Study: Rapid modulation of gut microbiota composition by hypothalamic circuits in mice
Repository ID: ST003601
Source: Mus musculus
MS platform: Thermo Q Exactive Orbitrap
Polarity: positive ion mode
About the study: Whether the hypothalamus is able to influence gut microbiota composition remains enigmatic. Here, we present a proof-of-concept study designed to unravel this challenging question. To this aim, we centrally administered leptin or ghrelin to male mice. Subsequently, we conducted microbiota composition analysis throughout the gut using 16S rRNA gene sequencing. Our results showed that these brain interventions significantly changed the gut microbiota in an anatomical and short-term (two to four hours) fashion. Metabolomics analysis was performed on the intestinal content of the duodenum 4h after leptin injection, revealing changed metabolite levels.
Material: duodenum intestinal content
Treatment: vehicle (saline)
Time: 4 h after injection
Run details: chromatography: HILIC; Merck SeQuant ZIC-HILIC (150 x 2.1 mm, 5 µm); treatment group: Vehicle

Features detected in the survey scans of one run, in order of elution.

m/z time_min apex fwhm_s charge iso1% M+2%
61.040 6.92 3.2e6 40 - - -
245.186 6.98 6.1e6 10 1 12 -
344.254 6.98 2.1e6 13 1 17 -
232.154 7.03 2.2e7 13 - - -
84.081 7.03 4.5e6 36 1 6 -
114.066 7.03 2.0e6 13 - - -
533.326 7.09 8.5e7 29 1 30 4
516.299 7.09 1.8e7 26 1 27 3
498.288 7.09 4.0e6 26 1 26 3
102.091 7.09 1.8e6 66 - - -
123.055 7.14 1.3e7 62 1 7 -
102.066 7.14 6.6e6 13 1 4 -
480.277 7.14 2.3e6 19 1 27 3
83.060 7.20 1.5e8 16 - - -
218.139 7.25 8.7e7 13 1 11 1
106.068 7.25 1.1e7 13 1 4 -
318.300 7.25 7.7e6 13 1 16 -
84.081 7.25 4.5e6 33 - - -
279.170 7.25 4.4e6 13 1 15 -
427.291 7.30 1.7e6 13 1 23 -
61.040 7.36 6.6e6 26 - - -
330.238 7.36 1.8e6 13 1 16 -
83.060 7.41 1.7e8 66 1 5 -
137.046 7.41 1.2e8 10 1 6 -
269.088 7.41 1.1e8 10 1 11 1
130.123 7.41 2.8e6 20 1 8 -
138.043 7.41 1.7e6 10 - - -
81.045 7.47 1.7e7 13 1 4 1
95.060 7.47 8.0e6 95 - - -
311.160 7.47 7.6e6 13 1 14 -
189.123 7.47 6.4e6 13 - - -
221.095 7.47 1.8e6 13 - - -
74.096 7.52 4.4e6 20 1 4 -
222.097 7.52 3.6e6 10 - - -
130.086 7.52 2.5e6 52 1 5 -
204.087 7.52 2.4e6 13 - - -
415.291 7.52 2.3e6 13 1 19 -
342.238 7.52 1.9e6 16 1 20 -
160.133 7.58 1.3e8 13 - - -
229.155 7.58 2.2e7 13 1 12 -
231.170 7.58 1.7e7 16 1 11 1
549.320 7.58 2.5e6 13 1 32 -
114.091 7.58 2.3e6 10 - - -
502.292 7.63 6.6e6 10 1 25 -
466.329 7.63 4.5e6 10 - - -
263.142 7.63 2.4e6 13 1 9 -
464.313 7.63 1.8e6 10 - - -
160.133 7.69 6.8e8 10 1 8 -
495.296 7.69 4.5e7 13 1 29 5
478.292 7.74 7.0e6 16 - - -
160.139 7.74 2.8e6 16 - - -
482.324 7.79 4.9e7 10 1 25 4
480.308 7.79 1.2e7 10 1 25 -
144.982 7.79 2.9e6 42 1 4 46
233.149 7.79 2.8e6 10 - - -
454.292 7.85 3.5e7 10 1 23 -
196.097 7.85 2.9e6 10 - - -
240.086 7.85 2.1e6 10 - - -
394.179 7.85 1.8e6 13 - - -
84.064 7.90 7.0e6 26 - - -
100.076 7.90 2.9e6 26 1 6 -
218.138 7.90 2.7e6 16 1 10 -
151.061 7.90 2.2e6 85 - - -
102.091 7.90 1.7e6 46 1 6 -
207.113 7.96 2.2e7 13 - - -
204.123 7.96 6.5e6 13 1 10 -
316.223 7.96 5.2e6 10 1 16 -
114.066 7.96 3.7e6 59 1 5 21
265.154 7.96 3.4e6 13 - - -
90.091 7.96 3.2e6 85 - - -
104.071 7.96 3.0e6 16 - - -
132.102 7.96 2.9e6 23 1 7 -
401.275 7.96 1.7e6 13 1 20 -
104.107 8.01 5.5e7 13 - - -
173.128 8.01 2.0e7 13 - - -
304.175 8.01 9.3e6 13 - - -
72.081 8.01 7.4e6 20 1 4 -
60.081 8.01 4.5e6 16 1 5 -
130.123 8.01 4.1e6 13 1 6 -
146.118 8.01 2.5e6 13 - - -
130.109 8.01 2.0e6 16 - - -
834.600 8.06 8.4e6 10 1 49 28
766.574 8.06 2.0e6 10 - - -
810.600 8.12 2.6e7 13 1 48 13
806.569 8.12 1.9e7 13 1 53 -
808.583 8.12 1.5e7 13 1 47 -
782.569 8.18 1.0e8 14 1 48 26
780.553 8.18 3.6e6 14 1 50 -
384.114 8.18 2.7e6 14 1 13 -
302.207 8.23 1.9e6 13 1 14 -
756.553 8.29 4.9e6 10 1 47 -
104.107 8.34 2.3e8 27 - - -
166.086 8.34 1.7e8 10 1 0 -
758.569 8.34 1.0e8 13 1 47 17
786.600 8.34 4.2e7 17 1 48 17
120.081 8.34 2.8e7 10 1 10 -
87.399 8.34 2.3e6 10 - - -
861.668 8.34 1.7e6 17 1 49 -
104.103 8.40 1.8e6 33 - - -
332.217 8.45 3.6e6 10 1 13 -
207.206 8.45 3.1e6 10 - - -
104.079 8.45 2.6e6 13 - - -
106.111 8.45 2.3e6 16 - - -
60.081 8.45 2.0e6 13 - - -
104.135 8.45 1.8e6 16 - - -
105.110 8.51 4.2e7 16 1 3 -
104.111 8.51 4.9e6 19 - - -
104.103 8.51 4.8e6 16 - - -
104.110 8.51 4.5e6 19 - - -
104.112 8.51 1.9e6 19 - - -
132.102 8.56 1.1e9 13 1 7 -
139.119 8.56 8.3e7 13 - - -
114.066 8.56 6.8e7 10 1 4 -
148.133 8.56 1.6e7 13 1 7 -
138.116 8.56 4.4e6 10 - - -
133.099 8.56 4.1e6 13 - - -
240.102 8.56 3.4e6 13 - - -
373.244 8.56 3.4e6 13 1 20 -
92.110 8.56 3.3e6 10 - - -
159.113 8.56 2.9e6 13 - - -
204.123 8.61 7.6e7 16 1 9 1
138.091 8.61 5.0e7 10 - - -
121.065 8.61 3.1e7 10 - - -
366.202 8.61 6.3e6 10 - - -
84.064 8.61 5.0e6 16 - - -
160.133 8.61 4.2e6 16 1 7 -
146.117 8.67 1.4e8 13 1 7 -
203.139 8.67 3.3e7 10 1 9 -
81.045 8.67 1.9e7 26 1 5 -
95.060 8.67 8.2e6 49 - - -
151.061 8.67 2.4e6 39 - - -
276.144 8.67 2.1e6 13 - - -
229.154 8.67 2.1e6 16 - - -
100.076 8.67 1.7e6 42 - - -
161.092 8.72 3.5e6 13 - - -
237.087 8.72 3.4e6 10 - - -
703.575 8.78 7.0e7 13 1 42 9
262.165 8.78 5.7e6 13 1 13 -
146.118 8.83 4.4e7 13 - - -
689.558 8.83 8.4e6 13 1 46 -
237.123 8.83 4.3e6 10 - - -
90.055 8.83 3.5e6 16 - - -
104.107 8.88 1.3e8 20 - - -
205.097 8.88 1.0e8 13 - - -
130.086 8.88 2.2e7 10 1 7 3
90.091 8.88 8.1e6 19 1 11 -
284.099 8.88 7.7e6 10 - - -
123.055 8.88 5.8e6 29 1 8 -
84.064 8.88 5.5e6 87 - - -
568.339 8.88 5.4e6 10 - - -
83.060 8.94 1.1e8 26 1 0 -
248.149 8.94 6.2e7 10 1 12 -
520.340 8.94 5.9e7 10 1 29 -
116.107 8.94 1.7e7 10 - - -
233.149 8.99 4.2e6 10 - - -
524.371 9.05 7.9e7 13 1 29 5
522.355 9.05 1.8e7 13 1 27 -
103.087 9.05 4.0e6 10 - - -
510.355 9.05 2.3e6 10 - - -
496.340 9.10 3.8e8 13 1 27 5
494.324 9.10 1.2e7 10 1 27 -
118.086 9.10 1.1e7 13 1 6 -
613.282 9.10 4.4e6 13 1 32 9
518.324 9.10 3.0e6 13 1 32 -
150.058 9.16 1.2e8 13 1 7 5
156.072 9.16 2.9e7 10 - - -
102.091 9.16 4.6e6 10 1 9 -
112.051 9.16 3.6e6 13 - - -
162.076 9.16 1.9e6 16 - - -
482.324 9.16 1.8e6 10 - - -
138.049 9.16 1.8e6 13 - - -
121.105 9.26 8.0e6 16 1 10 -
162.112 9.32 3.8e8 10 1 8 -
83.060 9.32 9.1e7 45 - - -
244.093 9.37 7.6e6 10 - - -
112.051 9.37 4.1e6 13 - - -
217.155 9.42 2.0e6 10 1 9 -
167.048 9.42 1.8e6 10 - - -
146.092 9.48 2.3e7 13 - - -
189.123 9.48 1.6e7 16 1 8 -
114.066 9.48 6.1e6 58 - - -
375.223 9.48 3.6e6 13 1 18 -
114.091 9.48 2.0e6 32 1 7 -
104.107 9.53 1.9e7 26 1 5 -
248.149 9.53 7.6e6 22 1 11 -
223.108 9.53 5.8e6 16 1 10 -
148.097 9.53 3.9e6 13 - - -
101.060 9.59 1.2e7 10 - - -
130.086 9.59 8.4e6 10 1 7 -
100.076 9.59 5.5e6 16 1 5 -
118.082 9.59 4.3e6 10 - - -
118.091 9.59 3.2e6 10 - - -
118.080 9.59 2.0e6 10 - - -
118.086 9.64 5.8e8 13 1 0 -
177.102 9.64 1.1e8 13 1 11 -
160.076 9.64 7.3e7 13 - - -
124.100 9.64 5.9e7 13 - - -
119.090 9.64 3.4e7 13 1 2 -
132.102 9.64 1.9e7 26 - - -
123.097 9.64 2.4e6 13 - - -
